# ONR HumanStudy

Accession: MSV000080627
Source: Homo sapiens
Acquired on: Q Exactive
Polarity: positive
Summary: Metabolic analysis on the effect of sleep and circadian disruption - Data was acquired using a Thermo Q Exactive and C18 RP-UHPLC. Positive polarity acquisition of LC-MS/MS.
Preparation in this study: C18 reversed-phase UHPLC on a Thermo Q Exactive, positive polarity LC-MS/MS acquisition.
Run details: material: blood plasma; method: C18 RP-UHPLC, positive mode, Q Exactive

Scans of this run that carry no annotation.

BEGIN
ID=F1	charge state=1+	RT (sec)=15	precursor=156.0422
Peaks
74.0966,17%
75.0999,1%
96.9217,1%
96.9685,2%
98.9188,1%
110.0712,6%
112.0523,1%
130.0629,12%
131.0665,1%
156.0420,100%
END

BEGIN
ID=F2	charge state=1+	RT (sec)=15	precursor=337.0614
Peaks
80.9479,41%
82.9449,32%
90.9765,11%
96.9217,100%
98.9189,8%
104.1069,5%
132.0032,9%
135.0028,11%
138.0526,4%
140.0682,6%
150.9767,10%
160.0343,6%
162.0499,7%
164.0289,5%
164.9305,9%
175.0452,5%
203.0768,9%
204.0242,19%
221.0182,6%
247.0661,5%
279.0554,10%
280.0911,7%
337.0609,70%
END

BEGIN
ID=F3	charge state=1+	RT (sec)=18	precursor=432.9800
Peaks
80.9479,8%
135.0029,13%
337.0610,9%
359.0432,6%
396.9987,100%
398.0019,11%
398.9985,6%
END

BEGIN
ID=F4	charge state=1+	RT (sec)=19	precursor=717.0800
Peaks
96.9226,10%
112.8958,22%
114.8944,7%
138.0541,9%
199.9907,34%
203.0557,9%
203.0770,14%
204.0242,12%
269.0476,18%
287.0625,4%
315.0789,100%
316.0876,9%
331.0597,7%
337.0659,14%
353.0388,7%
359.0434,54%
360.0535,7%
381.0250,61%
382.0360,8%
403.0060,28%
717.0767,13%
END

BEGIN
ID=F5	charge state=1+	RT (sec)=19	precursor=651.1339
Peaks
269.0476,7%
315.0787,100%
316.0822,13%
359.0431,45%
360.0464,6%
END

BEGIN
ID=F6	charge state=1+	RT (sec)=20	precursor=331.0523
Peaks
56.9652,4%
125.1087,2%
142.0188,1%
144.0345,1%
164.0249,2%
164.9321,2%
181.0672,2%
199.0754,4%
201.0569,1%
211.0721,2%
217.0889,2%
225.0543,10%
231.0691,2%
243.0647,12%
244.0725,1%
251.0364,1%
261.0789,2%
269.0442,5%
287.0540,17%
287.1227,1%
288.0614,2%
305.0647,7%
306.0709,1%
331.0528,100%
END

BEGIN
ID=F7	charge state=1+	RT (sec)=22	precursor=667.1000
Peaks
315.0789,56%
316.0882,5%
331.0526,14%
353.0390,4%
375.0134,100%
376.0181,14%
377.0232,5%
END

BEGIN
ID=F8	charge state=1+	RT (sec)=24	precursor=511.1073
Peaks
96.9225,11%
176.0679,5%
225.0579,16%
243.0683,23%
269.0488,13%
272.0836,5%
287.0542,42%
305.0701,15%
331.0444,100%
332.0528,11%
337.0621,20%
349.0598,5%
381.0312,16%
397.0016,5%
END

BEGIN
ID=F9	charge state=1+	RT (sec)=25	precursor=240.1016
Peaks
56.9655,1%
74.0241,1%
84.0814,1%
110.0358,1%
120.9674,1%
128.0468,2%
151.9848,1%
152.0334,1%
172.9547,1%
198.1031,1%
222.0461,1%
240.1017,100%
END

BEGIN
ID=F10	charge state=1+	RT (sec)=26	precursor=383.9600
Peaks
70.0663,6%
120.0817,12%
166.0879,10%
196.8697,5%
203.0554,28%
210.0501,100%
222.0473,33%
240.0555,19%
245.9211,7%
264.0560,9%
280.9642,10%
284.1115,6%
324.9961,8%
339.9768,17%
END

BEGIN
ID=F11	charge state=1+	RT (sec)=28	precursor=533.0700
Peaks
196.9758,5%
207.9929,9%
210.0517,17%
222.0441,16%
222.9564,8%
236.9705,8%
239.0121,10%
240.0573,10%
251.9842,10%
264.9876,47%
280.0155,11%
283.0003,4%
324.0005,100%
325.0095,15%
353.0315,4%
367.9912,31%
369.0058,10%
369.1113,25%
END

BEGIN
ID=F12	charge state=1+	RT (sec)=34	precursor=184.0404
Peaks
84.9597,29%
98.0600,5%
100.0755,6%
102.9701,7%
113.9637,6%
117.9797,6%
125.1074,26%
126.0914,100%
143.1179,14%
143.9967,7%
END

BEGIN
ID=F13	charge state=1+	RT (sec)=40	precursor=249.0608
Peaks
98.0974,1%
116.0717,2%
117.9883,2%
130.0509,2%
146.0611,4%
159.0927,1%
185.9292,4%
188.0704,13%
189.0756,2%
203.9378,9%
208.9470,10%
222.0459,2%
226.9541,20%
227.9599,2%
230.1416,5%
231.1425,2%
249.0606,100%
END

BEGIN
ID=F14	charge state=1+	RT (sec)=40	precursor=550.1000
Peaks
112.0996,6%
146.0599,12%
188.0706,100%
189.0739,13%
205.0970,34%
302.0238,9%
346.0154,6%
END

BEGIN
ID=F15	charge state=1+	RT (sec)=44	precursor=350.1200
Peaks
143.0316,40%
188.0726,10%
230.0785,100%
231.0821,13%
306.1354,7%
350.1204,20%
END

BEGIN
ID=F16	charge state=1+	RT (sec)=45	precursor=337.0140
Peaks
72.0815,7%
116.9669,12%
132.0039,10%
141.9987,25%
148.9790,8%
197.0788,30%
203.0795,16%
204.0271,37%
215.0866,100%
216.0912,9%
227.9427,7%
229.1016,8%
249.0365,11%
261.0572,18%
267.0447,77%
279.0597,16%
285.0609,11%
293.0272,13%
311.0387,44%
END

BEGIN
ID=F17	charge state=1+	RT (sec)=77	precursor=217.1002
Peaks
102.0558,5%
144.0808,76%
145.0847,9%
172.9530,17%
176.9351,5%
183.1045,7%
190.9655,7%
193.9500,8%
194.9437,100%
195.9436,12%
200.1284,38%
212.9538,10%
END

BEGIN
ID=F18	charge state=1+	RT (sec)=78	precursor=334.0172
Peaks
139.9706,6%
178.0206,7%
180.0349,14%
196.0300,11%
198.0450,8%
224.0229,76%
225.0279,7%
269.9762,10%
287.9843,100%
306.0000,39%
END

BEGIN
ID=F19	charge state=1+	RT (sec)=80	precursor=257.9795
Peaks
62.9825,16%
84.9604,7%
104.1081,18%
118.0660,7%
125.9368,7%
192.0363,15%
194.0217,22%
194.9462,14%
210.0437,48%
217.9626,15%
228.0572,5%
234.9514,100%
235.9546,14%
236.0249,12%
248.9426,5%
252.9649,7%
254.0372,28%
END

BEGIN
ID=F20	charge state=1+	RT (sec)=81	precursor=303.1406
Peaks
61.0843,4%
73.0478,4%
105.0344,4%
114.0558,6%
116.0850,4%
207.9686,4%
210.0454,6%
236.0255,6%
254.0374,17%
263.9046,51%
303.1407,100%
END

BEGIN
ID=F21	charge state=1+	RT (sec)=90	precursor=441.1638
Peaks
321.1268,13%
395.1588,100%
396.1686,23%
END

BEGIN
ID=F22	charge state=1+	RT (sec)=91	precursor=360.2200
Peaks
81.0705,14%
102.0923,8%
106.0674,9%
115.0396,5%
123.1182,29%
128.0891,7%
145.1032,6%
146.0984,100%
147.1042,5%
152.0107,4%
214.2259,4%
234.0239,6%
259.0771,11%
END

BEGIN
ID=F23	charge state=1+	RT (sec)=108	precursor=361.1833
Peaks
57.0706,2%
59.0500,2%
86.0969,2%
94.9897,2%
149.0239,3%
195.8514,2%
216.7512,2%
305.1568,6%
361.1826,100%
END

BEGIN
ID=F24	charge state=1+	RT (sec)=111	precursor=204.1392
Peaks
55.9351,5%
60.0448,99%
84.9597,20%
85.0294,10%
90.9483,5%
105.9358,5%
116.0541,9%
116.9984,5%
122.0727,13%
123.9468,9%
124.0883,10%
128.9513,18%
130.0506,4%
135.9465,7%
139.9825,32%
140.9832,4%
141.9800,9%
144.9935,4%
146.0601,17%
146.0982,14%
146.9631,17%
153.9574,5%
163.0030,28%
163.9402,31%
181.9510,24%
188.0708,20%
204.1415,100%
END

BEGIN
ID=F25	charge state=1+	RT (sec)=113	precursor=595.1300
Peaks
195.1890,4%
317.0462,100%
318.0541,15%
319.0474,7%
374.7461,4%
485.3125,20%
END

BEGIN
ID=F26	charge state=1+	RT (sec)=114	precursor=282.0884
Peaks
92.0493,12%
108.0443,29%
109.0478,7%
122.0712,4%
124.0870,65%
125.0906,18%
157.0149,5%
158.0066,45%
159.0101,9%
204.0439,6%
205.0468,12%
206.0389,100%
207.0426,23%
213.1135,6%
282.0891,38%
END

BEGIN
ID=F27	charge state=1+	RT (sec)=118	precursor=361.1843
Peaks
57.0707,6%
149.0249,3%
278.7880,3%
300.6851,3%
329.1549,4%
361.1830,100%
END

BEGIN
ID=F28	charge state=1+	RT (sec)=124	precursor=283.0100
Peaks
117.0573,22%
143.0730,25%
158.0837,5%
187.0630,5%
223.9704,95%
224.9737,10%
225.9683,61%
237.0019,6%
239.0000,5%
265.9805,100%
266.9837,14%
267.9784,72%
END

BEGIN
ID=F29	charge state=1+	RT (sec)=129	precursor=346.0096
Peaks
70.0660,19%
99.0927,10%
112.0995,100%
114.9364,5%
116.9515,7%
132.9468,4%
162.0109,10%
172.0318,12%
174.0110,11%
186.0477,10%
212.0270,5%
217.0305,12%
230.0016,9%
243.0101,9%
258.0323,4%
302.0240,44%
303.0270,11%
346.0142,10%
END

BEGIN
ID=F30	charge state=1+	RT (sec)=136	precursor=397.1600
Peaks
113.0221,1%
361.1828,5%
362.1932,1%
397.1600,100%
END

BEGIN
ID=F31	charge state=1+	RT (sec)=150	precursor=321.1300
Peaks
223.0785,4%
231.1414,16%
241.1246,4%
259.1361,10%
277.1426,96%
305.1226,11%
321.1304,100%
END

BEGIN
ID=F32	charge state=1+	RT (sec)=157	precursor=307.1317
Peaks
86.0966,5%
183.0472,5%
202.1096,5%
227.0624,27%
245.0459,10%
245.0690,100%
259.1664,59%
260.1735,8%
261.1479,31%
262.1546,10%
263.0794,60%
263.8686,4%
289.1226,47%
290.1285,6%
291.1264,4%
END

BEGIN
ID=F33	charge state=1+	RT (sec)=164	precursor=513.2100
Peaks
53.8964,6%
251.2611,8%
269.1555,9%
330.7986,9%
437.9269,10%
477.6793,9%
513.2103,100%
END

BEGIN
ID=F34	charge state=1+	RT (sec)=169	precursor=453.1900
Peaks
89.9807,3%
92.0558,3%
104.1072,4%
167.9731,3%
215.1656,3%
279.1643,3%
392.3163,3%
413.2748,5%
453.1862,100%
END

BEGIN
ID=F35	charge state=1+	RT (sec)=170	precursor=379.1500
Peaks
89.0598,3%
123.1186,4%
146.1860,3%
177.9020,3%
184.0753,5%
307.9662,3%
379.1483,100%
END

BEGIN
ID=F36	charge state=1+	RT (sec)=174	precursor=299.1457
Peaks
81.0704,1%
95.0862,1%
213.1049,3%
226.0736,10%
227.1212,3%
229.0971,6%
240.0930,3%
241.0743,2%
241.0967,31%
255.1121,12%
283.1070,20%
299.1454,100%
END

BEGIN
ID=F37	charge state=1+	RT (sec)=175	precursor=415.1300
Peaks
55.9213,3%
66.9873,4%
91.9244,4%
104.1077,4%
145.0520,4%
257.9701,5%
347.8617,6%
375.8572,10%
379.1532,5%
415.1270,100%
END

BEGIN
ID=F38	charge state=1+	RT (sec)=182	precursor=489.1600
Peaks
62.9263,2%
64.9819,2%
75.8928,2%
78.9734,2%
130.0667,2%
130.9788,2%
276.1748,3%
293.9764,2%
410.7550,2%
489.1629,100%
END

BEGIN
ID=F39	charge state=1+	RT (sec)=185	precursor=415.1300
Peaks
89.0601,7%
181.0860,63%
182.0910,10%
184.0760,3%
223.0987,3%
309.1003,10%
310.1049,4%
347.8625,11%
351.1098,3%
355.1067,9%
375.8567,6%
393.8684,4%
415.1258,100%
END

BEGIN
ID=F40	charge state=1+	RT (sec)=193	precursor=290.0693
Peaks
56.9652,12%
201.0546,34%
202.0611,7%
241.0752,8%
267.0266,6%
267.0531,100%
268.0573,15%
285.0636,69%
286.0717,11%
END

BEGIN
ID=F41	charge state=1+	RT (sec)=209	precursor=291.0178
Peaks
55.9348,19%
132.0655,36%
133.0648,100%
134.0699,13%
160.0604,65%
183.0110,14%
194.0028,9%
209.9972,13%
223.9798,8%
224.0160,13%
224.0410,9%
225.0432,9%
228.0109,8%
268.0019,31%
269.0086,4%
286.0130,16%
END

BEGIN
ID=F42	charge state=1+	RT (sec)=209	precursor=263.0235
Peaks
55.9352,8%
122.0740,7%
132.1036,4%
133.0648,23%
196.0182,29%
209.9975,24%
212.9869,7%
214.0302,5%
219.1742,100%
221.1198,10%
228.0092,5%
240.0113,16%
258.0171,15%
END

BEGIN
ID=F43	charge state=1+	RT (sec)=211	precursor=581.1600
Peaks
85.0061,7%
133.9196,7%
138.9072,7%
222.2126,8%
246.2690,8%
267.1214,9%
341.3415,8%
361.3792,9%
581.1666,100%
END

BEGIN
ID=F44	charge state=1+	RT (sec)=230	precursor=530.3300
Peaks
89.0597,15%
133.0878,9%
141.0184,15%
147.1187,7%
154.9342,8%
161.1344,7%
172.9451,21%
190.9533,14%
195.9588,22%
213.9693,22%
257.2260,100%
258.2290,24%
283.2459,11%
301.2564,8%
427.1534,5%
445.1564,20%
486.1933,6%
END

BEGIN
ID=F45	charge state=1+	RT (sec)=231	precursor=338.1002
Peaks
81.0705,4%
121.1026,8%
147.1185,10%
175.1141,11%
259.1692,4%
273.1002,59%
274.1092,12%
283.1395,5%
283.1684,100%
291.1149,20%
291.1412,5%
292.1194,7%
315.8904,7%
338.0997,19%
END

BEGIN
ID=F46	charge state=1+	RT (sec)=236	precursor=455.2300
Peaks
142.9385,50%
413.2734,2%
415.1603,7%
455.2253,100%
END

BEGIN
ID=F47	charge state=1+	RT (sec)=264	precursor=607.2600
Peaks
67.0546,3%
86.0971,4%
95.0938,3%
114.0632,3%
118.9808,4%
128.0738,3%
488.2498,4%
571.2962,5%
578.2781,4%
607.2629,100%
END

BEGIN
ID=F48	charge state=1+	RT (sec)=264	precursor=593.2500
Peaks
60.9914,7%
62.9784,5%
89.0607,12%
104.1077,7%
140.1296,6%
180.1018,100%
184.0758,32%
206.1221,7%
303.1743,46%
313.7262,8%
454.2137,9%
454.2704,36%
455.2676,12%
472.2723,57%
473.2840,16%
552.2393,13%
END

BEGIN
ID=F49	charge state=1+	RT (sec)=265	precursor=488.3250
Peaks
72.0450,5%
81.0707,7%
121.1026,12%
139.1135,10%
149.0975,5%
184.1694,19%
203.1310,8%
212.1643,100%
213.1712,16%
230.1779,8%
241.1464,8%
259.1538,15%
286.2012,10%
470.3200,7%
END

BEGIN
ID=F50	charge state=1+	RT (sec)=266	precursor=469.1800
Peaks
81.0708,100%
83.0814,20%
96.0754,22%
139.1128,28%
202.1098,24%
203.1300,28%
221.0554,27%
424.9134,24%
END

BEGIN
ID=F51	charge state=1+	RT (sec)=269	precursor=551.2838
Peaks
104.1080,7%
121.1025,6%
139.1138,8%
184.0753,7%
203.1308,6%
293.1046,3%
293.1350,73%
294.1437,11%
349.1615,15%
551.2828,100%
END
